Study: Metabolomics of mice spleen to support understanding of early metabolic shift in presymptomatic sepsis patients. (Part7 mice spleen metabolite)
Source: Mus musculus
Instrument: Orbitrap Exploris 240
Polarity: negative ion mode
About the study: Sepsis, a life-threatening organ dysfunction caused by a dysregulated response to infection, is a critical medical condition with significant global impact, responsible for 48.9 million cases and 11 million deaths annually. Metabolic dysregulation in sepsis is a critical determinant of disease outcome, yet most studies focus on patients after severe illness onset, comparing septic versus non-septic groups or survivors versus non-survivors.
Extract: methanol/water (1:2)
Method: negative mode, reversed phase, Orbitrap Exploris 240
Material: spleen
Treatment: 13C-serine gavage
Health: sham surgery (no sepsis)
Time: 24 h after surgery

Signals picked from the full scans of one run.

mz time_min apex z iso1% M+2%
345.125 6.32 2.3e5 - - -
397.068 6.32 2.0e5 - - -
515.239 6.32 1.9e5 - - -
265.133 6.32 1.9e5 - - -
365.130 6.32 1.6e5 - - -
546.212 6.32 1.5e5 - - -
536.309 6.32 1.5e5 - - -
626.223 6.32 1.3e5 1 46 -
358.084 6.32 1.2e5 - - -
314.134 6.32 1.2e5 - - -
571.214 6.32 1.1e5 - - -
352.151 6.32 1.0e5 - - -
359.114 6.32 9.0e4 - - -
333.076 6.32 8.8e4 - - -
312.079 6.32 7.8e4 - - -
465.055 6.32 7.5e4 - - -
273.163 6.32 7.4e4 - - -
287.115 6.32 7.4e4 - - -
342.122 6.32 7.4e4 - - -
320.162 6.32 7.3e4 - - -
342.058 6.32 7.0e4 - - -
415.220 6.32 6.8e4 - - -
327.085 6.32 6.7e4 - - -
420.137 6.32 6.7e4 - - -
480.207 6.32 6.1e4 - - -
306.146 6.32 6.1e4 - - -
203.087 6.32 5.9e4 - - -
542.998 6.32 5.8e4 - - -
382.047 6.32 5.8e4 - - -
346.071 6.32 5.5e4 - - -
130.087 6.32 5.3e4 - - -
255.152 6.32 5.2e4 - - -
112.990 6.32 5.1e4 - - -
427.101 6.32 5.1e4 - - -
352.026 6.32 4.9e4 - - -
378.204 6.33 4.3e5 1 24 -
727.336 6.33 2.8e5 2 80 -
576.226 6.33 2.3e5 - - -
314.209 6.33 1.9e5 - - -
442.066 6.33 1.0e5 - - -
362.054 6.33 1.0e5 - - -
318.044 6.33 1.0e5 - - -
377.027 6.33 9.6e4 - - -
298.177 6.33 9.1e4 - - -
112.988 6.33 8.8e4 - - -
378.034 6.33 7.5e4 - - -
464.982 6.33 7.3e4 - - -
438.073 6.33 6.5e4 - - -
487.011 6.33 5.2e4 - - -
834.402 6.34 1.7e5 2 75 -
859.444 6.34 1.7e5 - - -
290.115 6.35 4.0e5 - - -
165.019 6.35 3.1e5 - - -
691.817 6.35 2.7e5 2 82 -
121.029 6.35 1.3e5 - - -
454.195 6.35 5.7e4 - - -
625.819 6.37 2.2e5 2 63 -
505.192 6.37 1.4e5 - - -
427.176 6.37 8.4e4 - - -
408.063 6.38 2.6e5 - - -
398.034 6.38 2.0e5 - - -
260.104 6.38 1.8e5 - - -
595.271 6.38 1.8e5 - - -
517.255 6.38 1.6e5 - - -
402.178 6.38 1.2e5 - - -
528.268 6.38 1.1e5 - - -
762.429 6.38 1.0e5 - - -
481.279 6.38 8.6e4 - - -
259.130 6.38 8.3e4 - - -
388.005 6.38 8.0e4 - - -
679.822 6.38 7.5e4 2 66 -
519.248 6.38 6.3e4 - - -
691.392 6.38 6.2e4 - - -
400.031 6.38 6.2e4 - - -
363.065 6.38 5.9e4 - - -
390.002 6.38 5.1e4 - - -
353.036 6.38 5.0e4 - - -
485.223 6.38 4.9e4 - - -
648.301 6.39 3.5e5 2 72 -
364.188 6.39 2.1e5 - - -
331.141 6.39 2.0e5 - - -
755.367 6.39 2.0e5 2 88 -
803.366 6.39 6.4e4 2 86 -
472.058 6.39 5.4e4 - - -
401.204 6.39 5.1e4 - - -
293.114 6.40 3.1e5 - - -
444.197 6.40 2.4e5 1 17 -
261.088 6.40 2.3e5 - - -
344.219 6.40 2.0e5 1 20 -
366.180 6.40 1.6e5 - - -
393.199 6.40 7.1e4 - - -
376.209 6.40 6.0e4 - - -
460.191 6.40 5.3e4 - - -
340.118 6.41 3.4e5 - - -
709.859 6.41 2.7e5 2 78 -
419.042 6.41 2.3e5 - - -
690.348 6.41 2.1e5 1 43 -
315.096 6.41 2.1e5 - - -
772.845 6.41 1.2e5 2 79 -
409.014 6.41 1.2e5 - - -
336.106 6.41 1.0e5 - - -
342.107 6.41 9.5e4 - - -
376.040 6.41 7.8e4 - - -
304.130 6.42 3.0e5 1 15 -
125.873 6.42 2.3e5 - - -
406.050 6.42 2.1e5 - - -
396.022 6.42 1.5e5 - - -
375.121 6.42 1.1e5 - - -
824.501 6.42 7.8e4 - - -
483.208 6.42 7.7e4 - - -
205.840 6.42 6.1e4 - - -
778.459 6.43 1.3e5 1 41 -
357.214 6.43 6.6e4 - - -
407.144 6.44 4.2e5 - - -
788.935 6.44 3.8e5 2 82 -
438.073 6.44 3.1e5 1 22 -
715.824 6.44 1.8e5 2 71 -
428.045 6.44 1.8e5 - - -
361.138 6.44 1.5e5 - - -
383.047 6.44 1.5e5 - - -
393.076 6.44 1.5e5 - - -
300.136 6.44 1.2e5 - - -
418.016 6.44 9.1e4 - - -
651.302 6.44 7.3e4 2 45 -
420.012 6.44 6.2e4 - - -
430.041 6.44 5.7e4 - - -
330.204 6.45 2.8e5 - - -
761.385 6.45 1.3e5 - - -
232.119 6.45 9.2e4 - - -
336.170 6.45 7.5e4 - - -
314.209 6.47 3.0e5 1 13 -
213.964 6.47 1.4e5 - - -
428.202 6.47 1.4e5 - - -
419.242 6.47 7.8e4 - - -
734.839 6.47 7.0e4 2 59 -
427.220 6.47 6.9e4 - - -
334.178 6.47 5.7e4 - - -
358.198 6.47 4.8e4 - - -
388.094 6.48 3.3e5 - - -
378.065 6.48 2.2e5 - - -
436.134 6.48 1.3e5 - - -
322.141 6.48 1.0e5 - - -
550.252 6.48 8.2e4 1 31 -
891.479 6.48 7.9e4 - - -
358.118 6.48 7.5e4 - - -
848.920 6.48 5.3e4 - - -
476.168 6.48 5.0e4 - - -
368.142 6.49 1.2e5 - - -
395.161 6.49 1.2e5 - - -
400.152 6.49 8.2e4 - - -
686.830 6.49 7.9e4 - - -
348.157 6.49 6.6e4 - - -
456.294 6.50 3.4e5 1 23 -
89.024 6.50 3.4e5 - - -
396.022 6.50 2.8e5 - - -
375.121 6.50 2.1e5 - - -
419.197 6.50 2.0e5 - - -
371.266 6.50 1.8e5 - - -
385.993 6.50 7.3e4 - - -
318.110 6.51 2.5e5 - - -
596.313 6.51 1.5e5 - - -
448.242 6.51 1.0e5 - - -
790.886 6.51 9.4e4 - - -
271.166 6.51 7.8e4 - - -
784.364 6.51 7.1e4 - - -
427.257 6.51 5.1e4 - - -
525.276 6.52 4.1e5 1 31 -
626.205 6.52 3.9e5 - - -
363.065 6.52 3.1e5 - - -
388.005 6.52 3.1e5 1 38 58
499.239 6.52 2.8e5 1 20 -
331.128 6.52 2.4e5 - - -
385.246 6.52 2.4e5 1 14 -
307.130 6.52 1.9e5 - - -
353.036 6.52 1.9e5 - - -
399.273 6.52 1.7e5 - - -
421.223 6.52 1.6e5 - - -
404.068 6.52 1.4e5 - - -
365.065 6.52 1.3e5 - - -
399.115 6.52 1.3e5 - - -
421.040 6.52 1.0e5 - - -
431.053 6.52 1.0e5 - - -
391.009 6.52 9.7e4 - - -
362.057 6.52 9.6e4 - - -
508.996 6.52 9.5e4 - - -
406.067 6.52 8.9e4 - - -
651.303 6.52 8.3e4 - - -
396.039 6.52 8.3e4 - - -
423.219 6.52 6.9e4 - - -
476.050 6.52 6.2e4 - - -
550.325 6.52 6.1e4 - - -
257.049 6.52 5.9e4 - - -
352.028 6.52 5.4e4 - - -
300.193 6.53 2.3e5 - - -
230.997 6.53 1.4e5 - - -
440.035 6.53 1.4e5 - - -
878.119 6.53 1.4e5 3 130 -
916.461 6.54 3.1e5 3 148 -
362.172 6.54 1.4e5 - - -
430.006 6.54 7.6e4 - - -
